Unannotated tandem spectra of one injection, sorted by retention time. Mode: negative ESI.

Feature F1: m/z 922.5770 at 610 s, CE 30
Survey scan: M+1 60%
141.017/999
183.904/87
277.217/116
281.249/80
295.821/73
743.197/79

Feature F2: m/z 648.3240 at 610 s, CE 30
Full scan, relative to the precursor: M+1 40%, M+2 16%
113.865/951
115.983/940
171.186/932
247.955/999
503.744/851

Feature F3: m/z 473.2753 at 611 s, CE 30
59.014/355
87.009/101
101.868/63
143.072/80
473.282/999

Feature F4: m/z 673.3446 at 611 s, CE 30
87.009/999
163.869/256
189.204/262
189.958/225
241.218/556
281.250/965
432.138/245

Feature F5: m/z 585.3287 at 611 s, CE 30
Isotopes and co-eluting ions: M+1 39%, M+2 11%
159.085/999

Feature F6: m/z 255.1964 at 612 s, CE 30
133.930/49
255.197/999

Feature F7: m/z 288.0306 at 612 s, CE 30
59.014/999
185.963/64
203.973/95
227.973/134
228.980/38

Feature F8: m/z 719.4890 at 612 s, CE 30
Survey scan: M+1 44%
80.918/917
100.933/999
367.260/949

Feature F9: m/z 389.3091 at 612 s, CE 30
59.014/999
59.639/47
76.135/51
87.009/85
104.695/47
135.469/49
183.477/60
233.649/47

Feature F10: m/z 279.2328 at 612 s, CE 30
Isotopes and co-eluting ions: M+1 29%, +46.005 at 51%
59.014/105
63.006/109
66.016/120
71.919/117
105.013/132
279.233/999

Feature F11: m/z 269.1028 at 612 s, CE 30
268.239/128
269.177/224
269.213/621
269.249/999

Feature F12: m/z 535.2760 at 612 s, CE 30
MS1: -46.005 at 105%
59.014/999
154.856/607
386.827/670
405.478/720

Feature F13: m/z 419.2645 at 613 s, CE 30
55.978/245
59.014/999
97.066/524
113.061/435

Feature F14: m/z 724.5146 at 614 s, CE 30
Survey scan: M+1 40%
96.881/31
110.986/39
241.217/320
249.189/33
269.249/37
275.204/71
288.251/48
288.292/999
289.297/57
724.516/330

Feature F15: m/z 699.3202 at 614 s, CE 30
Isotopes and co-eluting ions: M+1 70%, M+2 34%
112.985/999
166.822/170
279.232/204
407.120/194

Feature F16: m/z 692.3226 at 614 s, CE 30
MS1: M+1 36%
73.037/960
82.919/981
101.062/999
312.896/904
587.455/916

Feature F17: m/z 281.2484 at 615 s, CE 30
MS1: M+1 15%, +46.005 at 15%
237.187/7
281.249/999

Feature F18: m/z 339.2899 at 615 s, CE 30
51.072/69
182.839/65
220.987/66
339.287/999

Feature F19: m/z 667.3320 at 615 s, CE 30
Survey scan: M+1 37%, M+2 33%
78.083/220
107.975/212
156.198/224
159.084/999
165.927/260
241.089/259
366.831/206
607.310/883

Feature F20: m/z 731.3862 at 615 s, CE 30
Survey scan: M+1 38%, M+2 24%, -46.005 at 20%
87.009/644
90.995/567
145.051/999
290.904/559
317.008/455
421.978/550

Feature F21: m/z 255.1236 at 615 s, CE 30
255.087/7
255.162/12
255.197/108
255.233/999
255.260/14

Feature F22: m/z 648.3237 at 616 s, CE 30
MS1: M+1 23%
73.434/830
152.660/990
209.169/999
453.851/993

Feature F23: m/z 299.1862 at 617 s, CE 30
59.014/881
76.941/256
82.023/255
87.009/609
135.933/284
299.189/999

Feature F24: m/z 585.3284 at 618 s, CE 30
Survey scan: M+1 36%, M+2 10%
159.085/999

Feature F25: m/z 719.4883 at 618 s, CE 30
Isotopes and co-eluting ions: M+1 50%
77.270/838
80.824/854
246.885/963
476.328/933
503.258/999

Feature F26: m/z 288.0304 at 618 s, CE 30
59.014/999
185.963/40
203.972/97
227.973/133
228.981/36

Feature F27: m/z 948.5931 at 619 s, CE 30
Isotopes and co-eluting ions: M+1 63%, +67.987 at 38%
106.273/73
141.017/999
404.382/75

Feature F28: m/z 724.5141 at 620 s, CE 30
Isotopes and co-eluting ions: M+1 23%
147.167/224
241.219/550
269.249/584
275.203/999
288.293/819
724.514/608

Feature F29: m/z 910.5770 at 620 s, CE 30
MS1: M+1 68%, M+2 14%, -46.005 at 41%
128.869/118
141.017/999
214.836/107
333.035/108
754.555/114

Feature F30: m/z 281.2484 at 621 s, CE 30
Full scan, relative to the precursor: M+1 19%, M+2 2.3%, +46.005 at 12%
237.186/5
281.249/999

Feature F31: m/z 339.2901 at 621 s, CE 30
62.016/807
67.009/941
78.004/774
87.009/999
169.027/829
182.001/762
192.929/808
324.320/859

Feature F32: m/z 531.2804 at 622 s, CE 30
59.014/999
61.988/615
113.061/606
143.071/838
467.787/592

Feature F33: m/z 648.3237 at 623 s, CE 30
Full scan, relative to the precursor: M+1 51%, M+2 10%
73.019/903
87.008/843
100.071/819
100.857/899
125.919/823
133.140/832
143.088/862
146.054/912
220.050/999
282.904/852
323.723/926
323.978/835
365.198/850
402.469/898
409.001/824
422.788/914
441.707/831
442.364/971
490.260/833
546.571/835
633.467/957
639.050/841

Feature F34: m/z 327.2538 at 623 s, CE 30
59.014/272
293.914/155
309.245/166
327.258/999

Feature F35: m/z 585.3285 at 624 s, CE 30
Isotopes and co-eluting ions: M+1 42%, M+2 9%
159.085/999

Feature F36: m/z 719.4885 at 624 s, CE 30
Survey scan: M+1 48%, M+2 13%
92.014/999
116.158/669
118.045/776
165.169/732
293.154/886

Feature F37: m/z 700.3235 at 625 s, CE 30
112.985/39
140.012/34
193.047/32
213.098/31
241.217/328
251.201/72
253.218/112
267.234/102
279.233/999
438.262/58

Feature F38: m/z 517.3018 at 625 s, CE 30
59.014/999
87.009/493
158.120/487
299.081/438
480.131/482

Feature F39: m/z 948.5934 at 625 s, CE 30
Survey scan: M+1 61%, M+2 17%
141.017/999
303.233/70

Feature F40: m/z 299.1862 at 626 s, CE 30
59.014/549
84.004/203
87.009/515
113.061/233
217.003/440
299.189/999

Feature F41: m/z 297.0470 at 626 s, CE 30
87.009/341
109.946/393
133.167/318
192.857/346
297.048/999

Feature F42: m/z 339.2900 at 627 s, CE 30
126.900/999
242.213/990

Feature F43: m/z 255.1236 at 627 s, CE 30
87.009/977
255.124/999

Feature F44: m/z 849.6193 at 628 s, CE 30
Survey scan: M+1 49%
99.009/999

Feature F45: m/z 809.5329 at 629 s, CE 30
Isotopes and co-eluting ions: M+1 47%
92.080/208
141.030/162
152.995/247
295.267/363
301.219/307
303.234/999
416.466/181
809.539/644

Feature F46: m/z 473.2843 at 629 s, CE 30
59.014/353
236.112/77
298.214/96
321.857/103
398.905/94
473.284/999

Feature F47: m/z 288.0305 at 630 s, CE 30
59.014/999
185.963/58
203.973/111
227.974/143

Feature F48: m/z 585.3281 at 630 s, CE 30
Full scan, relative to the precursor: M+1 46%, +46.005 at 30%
77.477/106
90.977/107
103.156/99
158.455/107
159.085/999
211.339/131

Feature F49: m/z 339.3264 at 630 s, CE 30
71.321/25
76.987/27
91.723/23
129.571/22
146.609/24
196.755/21
249.642/24
339.330/999

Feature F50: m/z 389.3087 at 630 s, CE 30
59.014/999
66.753/50
87.008/75
184.968/58
244.458/62

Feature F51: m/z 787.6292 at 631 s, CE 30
183.133/61
257.227/61
267.233/999
268.237/595
270.251/70
281.249/568
282.252/350
301.218/141
303.235/75
305.249/132
307.267/111
566.266/73

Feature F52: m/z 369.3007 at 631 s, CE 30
50.042/422
59.014/940
128.084/423
134.842/441
311.337/493
369.304/999

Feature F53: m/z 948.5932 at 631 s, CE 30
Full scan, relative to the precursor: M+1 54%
136.106/58
141.017/999
217.003/74
789.119/64

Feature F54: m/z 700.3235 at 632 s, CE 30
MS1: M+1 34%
139.831/132
239.201/513
251.201/999
269.250/343
279.233/314
281.249/241
312.291/335

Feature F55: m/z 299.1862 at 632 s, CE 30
57.035/564
59.014/999
73.030/374
87.009/598
95.050/316
217.004/583
237.186/394
299.189/961

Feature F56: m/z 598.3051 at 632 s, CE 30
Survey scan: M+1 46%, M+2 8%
64.822/990
69.819/976
87.302/999
162.404/941
188.542/962

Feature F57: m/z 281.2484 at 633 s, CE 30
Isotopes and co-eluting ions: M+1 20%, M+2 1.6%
237.186/6
281.249/999

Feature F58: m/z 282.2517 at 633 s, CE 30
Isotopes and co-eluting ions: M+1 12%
60.162/68
67.362/69
81.034/64
99.046/86
102.670/63
146.609/74
168.643/64
282.252/999

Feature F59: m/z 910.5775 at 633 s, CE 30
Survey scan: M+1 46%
141.017/999
267.232/41
279.234/73
514.769/32
530.674/30
686.557/34

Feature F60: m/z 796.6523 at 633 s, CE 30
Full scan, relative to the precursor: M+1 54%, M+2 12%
168.043/236
722.617/999
723.621/114

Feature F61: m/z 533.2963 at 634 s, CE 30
59.014/999
87.009/621
87.981/500
113.061/761
513.443/657

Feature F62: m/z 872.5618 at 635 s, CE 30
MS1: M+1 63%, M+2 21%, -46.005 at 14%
141.017/999
151.128/136
214.764/145
227.919/169
287.237/196
380.439/165

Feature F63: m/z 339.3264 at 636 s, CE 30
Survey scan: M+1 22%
59.014/5
339.328/999

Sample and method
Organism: Caenorhabditis elegans
Instrument: Thermo Orbitrap ID-X Tribrid
Study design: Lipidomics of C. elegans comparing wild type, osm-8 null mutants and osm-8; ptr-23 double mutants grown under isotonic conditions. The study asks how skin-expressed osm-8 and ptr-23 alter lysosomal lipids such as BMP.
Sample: method: negative mode lipidomics, C18; genotype: osm-8(dr170) mutant; time: day 1 adult; medium: NGM plates with OP50, 51 mM NaCl; material: whole worms (day 1 adults)
Dataset: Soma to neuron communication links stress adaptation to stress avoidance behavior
